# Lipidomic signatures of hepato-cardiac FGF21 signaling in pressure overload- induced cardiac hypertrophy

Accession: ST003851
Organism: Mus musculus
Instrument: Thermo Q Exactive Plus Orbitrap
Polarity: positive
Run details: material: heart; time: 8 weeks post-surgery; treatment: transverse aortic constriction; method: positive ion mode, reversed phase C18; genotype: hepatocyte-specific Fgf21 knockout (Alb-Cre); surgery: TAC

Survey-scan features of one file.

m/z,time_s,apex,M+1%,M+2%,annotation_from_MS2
904.592,375,7.2e6,56,-,
623.504,375,6.9e6,43,-,
887.566,375,5.4e6,60,-,
946.639,375,2.8e6,63,-,
1002.665,375,2.3e6,61,-,
782.569,377,9.3e8,49,13,
184.073,377,2.1e7,5,-,
879.623,377,8.2e6,46,16,
651.536,377,1.2e6,50,-,
685.625,377,9.9e5,58,-,
748.529,379,2.4e6,-,-,
760.530,379,1.1e6,-,-,
722.513,381,3.8e6,46,-,
790.538,385,3.2e8,46,12,
808.584,385,2.1e8,48,12,
905.639,385,4.6e6,56,-,
649.520,385,3.3e6,-,-,
235.192,385,2.1e6,-,-,
774.545,385,1.5e6,-,-,
742.576,385,1.2e6,-,-,
812.521,385,8.9e5,-,-,
705.592,387,1.6e7,40,8,SM 34:0;O2; C39H81N2O6P [M+H]+
820.585,387,1.5e7,48,14,C47H83NO8P+
603.535,387,7.1e6,42,-,C39H72O5 [M+H-H2O]+
758.568,393,6.2e8,42,11,C42H81NO8P+
790.574,393,1.7e8,54,14,PC O-38:7; C46H80NO7P [M+H]+
577.520,393,1.8e7,36,7,C37H69O4+
834.602,393,5.2e6,52,11,PC 40:6; C48H84NO8P [M+H]+
766.560,393,2.9e6,43,-,
864.634,393,1.8e6,50,-,
812.543,395,1.7e6,47,-,
780.553,397,2.0e6,48,-,C42H80NO8P [M+Na]+
724.529,399,2.4e6,39,-,
838.561,399,9.4e5,-,-,
816.556,401,2.9e6,60,-,
820.586,402,5.1e7,52,13,C47H83NO8P+
717.592,402,1.1e7,41,9,SM 35:1;O2; C40H81N2O6P [M+H]+
784.586,404,1.9e8,48,13,
740.524,404,3.5e7,46,11,PE 36:4; C41H74NO8P [M+H]+
816.591,404,1.4e7,52,-,PC O-40:8; C48H82NO7P [M+H]+
651.536,404,2.6e6,47,-,
965.660,404,2.2e6,47,-,
867.587,404,1.7e6,-,-,
909.634,404,9.8e5,-,-,
850.561,404,9.7e5,-,-,
846.602,408,1.3e6,60,-,
720.555,412,3.9e6,43,-,PC 31:0; C39H78NO8P [M+H]+
788.545,412,9.0e5,-,-,
792.591,414,4.5e7,50,14,PC O-38:6; C46H82NO7P [M+H]+
766.540,414,3.7e7,48,11,
778.540,414,4.4e6,52,-,PE 39:6; C44H76NO8P [M+H]+
881.640,414,1.3e6,55,-,
788.522,414,8.8e5,-,-,
629.551,418,1.7e6,-,-,
792.556,419,3.8e6,46,-,C45H79NO8P+
808.586,421,2.6e7,52,15,
716.524,421,2.5e7,39,10,PE 34:2; C39H74NO8P [M+H]+
818.607,421,6.3e6,47,-,PC O-40:7; C48H84NO7P [M+H]+
743.608,421,1.1e6,-,-,
748.529,423,3.2e8,47,12,
228.171,423,9.8e6,-,-,
1496.049,423,4.7e6,88,-,
863.629,423,3.9e6,56,-,
603.536,423,2.2e6,45,-,C39H72O5 [M+H-H2O]+
264.218,423,2.1e6,-,-,
607.509,423,2.1e6,-,-,
364.261,423,1.7e6,-,-,
266.284,423,1.7e6,-,-,
385.274,423,1.3e6,-,-,
766.575,425,2.3e7,46,10,C44H81NO7P+
746.571,425,3.9e6,46,-,
214.155,425,1.9e6,-,-,
770.511,425,1.7e6,49,-,
816.720,425,9.6e5,-,-,
778.540,431,2.9e7,48,11,PE 39:6; C44H76NO8P [M+H]+
742.540,433,1.9e7,46,10,PE 36:3; C41H76NO8P [M+H]+
236.187,433,8.2e5,-,-,
774.545,435,1.0e8,49,13,C45H77NO7P+
796.586,435,1.2e7,51,12,C45H83NO8P+
889.644,435,1.3e6,57,-,
805.595,435,9.2e5,-,-,
796.526,437,1.8e6,47,-,C45H76NNaO7P+
804.555,437,1.1e6,-,-,
244.166,438,8.7e5,-,-,
822.602,440,1.9e6,65,-,C47H85NO8P+
186.124,442,1.5e6,-,-,
251.195,442,1.2e6,-,-,
750.545,444,8.4e6,46,11,C43H77NO7P+
235.192,444,2.8e6,-,-,
253.166,444,1.8e6,-,-,
177.124,446,1.3e6,-,-,
742.576,448,9.9e6,45,11,
766.540,448,7.1e6,44,-,C43H77NO8P+
772.586,453,1.5e7,45,10,C43H83NO8P+
794.607,453,7.0e6,51,11,
804.592,453,2.6e6,58,-,
776.562,453,2.0e6,46,-,
768.591,455,3.5e6,41,11,PC O-36:4; C44H82NO7P [M+H]+
798.604,455,1.2e6,50,-,
724.529,457,2.6e7,44,11,
810.603,457,6.3e6,57,19,
834.596,461,2.2e9,50,12,
731.608,461,4.1e7,44,11,SM 36:1;O2; C41H83N2O6P [M+H]+
184.073,461,3.5e7,5,-,
208.774,461,1.6e6,-,-,
744.591,463,8.1e6,48,12,
754.539,463,2.9e6,42,-,PE 37:4; C42H76NO8P [M+H]+
750.544,465,2.7e7,45,13,
860.616,465,8.8e6,52,16,
768.555,465,9.5e5,77,-,
762.544,467,2.9e6,-,-,C44H77NO7P+
856.582,469,1.9e6,54,-,C48H84NO8P [M+Na]+
780.555,469,1.1e6,-,-,
734.571,471,1.4e8,45,11,
790.774,471,5.1e6,74,24,
789.768,471,3.0e6,-,-,
788.762,471,9.7e5,-,-,
756.553,473,1.3e6,-,-,
770.607,475,1.3e6,63,-,
776.560,477,4.5e6,47,-,
700.529,480,1.2e7,44,11,
757.624,482,1.1e7,42,13,SM 38:2;O2; C43H85N2O6P [M+H]+
782.568,482,2.5e6,48,-,C42H82NNaO8P+
730.539,482,1.6e6,41,-,
760.585,486,3.7e8,47,12,PC 34:1; C42H82NO8P [M+H]+
762.546,486,1.2e7,49,12,
752.561,486,1.9e6,55,-,
783.639,490,9.7e5,-,-,
814.535,492,8.6e5,56,-,
726.544,494,4.2e6,37,-,
792.553,496,8.7e8,48,12,
907.654,496,9.6e6,58,19,
651.536,496,9.2e6,49,13,
810.599,498,7.9e8,51,14,PC 38:4; C46H84NO8P [M+H]+
184.073,498,2.0e7,-,-,
907.632,498,1.1e6,-,-,
818.569,500,1.2e7,50,14,
836.616,504,9.5e7,50,14,
750.545,506,4.4e6,44,-,
832.584,506,1.0e6,-,-,
848.617,510,3.7e6,-,-,C49H87NO8P+
733.623,513,1.3e6,-,-,
605.551,515,8.5e5,-,-,
818.607,517,1.3e7,49,14,PC O-40:7; C48H84NO7P [M+H]+
786.601,519,3.3e8,49,12,PC 36:2; C44H84NO8P [M+H]+
718.539,519,5.2e6,41,-,PE 34:1; C39H76NO8P [M+H]+
808.583,521,2.8e6,51,-,
812.618,523,7.0e6,47,14,
778.555,527,9.0e7,52,14,
722.529,527,2.3e7,49,11,
790.554,527,7.2e6,52,-,
804.570,527,4.3e6,53,-,
850.611,527,4.0e6,64,-,
791.585,527,2.8e6,62,-,
853.602,527,2.3e6,60,-,
839.587,527,1.4e6,-,-,
822.581,527,1.4e6,-,-,
846.580,527,1.1e6,-,-,
738.544,527,1.0e6,-,-,
887.644,527,1.0e6,-,-,
884.608,527,9.9e5,-,-,
663.455,529,4.0e7,47,10,
680.481,529,4.5e6,36,-,
863.607,529,2.5e6,54,-,
836.596,529,2.5e6,54,-,
864.628,529,2.1e6,54,-,
867.617,529,1.8e6,54,-,
808.565,529,1.8e6,-,-,
877.623,529,1.6e6,-,-,
818.586,529,1.5e6,-,-,
873.628,529,1.3e6,68,-,
862.612,529,1.2e6,-,-,
327.078,529,1.1e6,-,-,
906.638,529,1.1e6,-,-,
881.634,529,9.2e5,-,-,
768.555,532,2.3e8,47,12,
848.618,532,3.2e7,55,14,
627.536,532,3.4e6,43,-,
764.561,532,9.3e5,-,-,
745.623,534,1.1e7,43,10,SM 37:1;O2; C42H85N2O6P [M+H]+
883.655,534,6.5e6,54,19,
790.537,534,2.0e6,39,-,
771.638,534,9.6e5,-,-,
718.576,536,1.8e6,42,-,PC O-32:1; C40H80NO7P [M+H]+
794.571,538,2.0e7,49,13,
748.586,544,1.7e6,43,-,PC 33:0; C41H82NO8P [M+H]+
806.571,546,2.7e6,54,22,
634.542,546,1.3e6,-,-,
820.623,549,2.8e6,53,-,PC O-40:6; C48H86NO7P [M+H]+
235.192,551,2.7e6,-,-,
862.633,553,1.9e6,55,-,PC 42:6; C50H88NO8P [M+H]+
766.537,553,1.3e6,-,-,
744.556,555,6.2e7,43,11,
744.591,555,1.1e7,50,11,
859.655,555,2.3e6,58,-,
836.618,557,2.8e7,51,14,
184.074,557,2.1e6,-,-,
603.535,557,1.2e6,-,-,
776.560,559,2.4e8,49,12,C45H79NO7P+
812.618,559,2.4e7,50,14,PC 38:3; C46H86NO8P [M+H]+
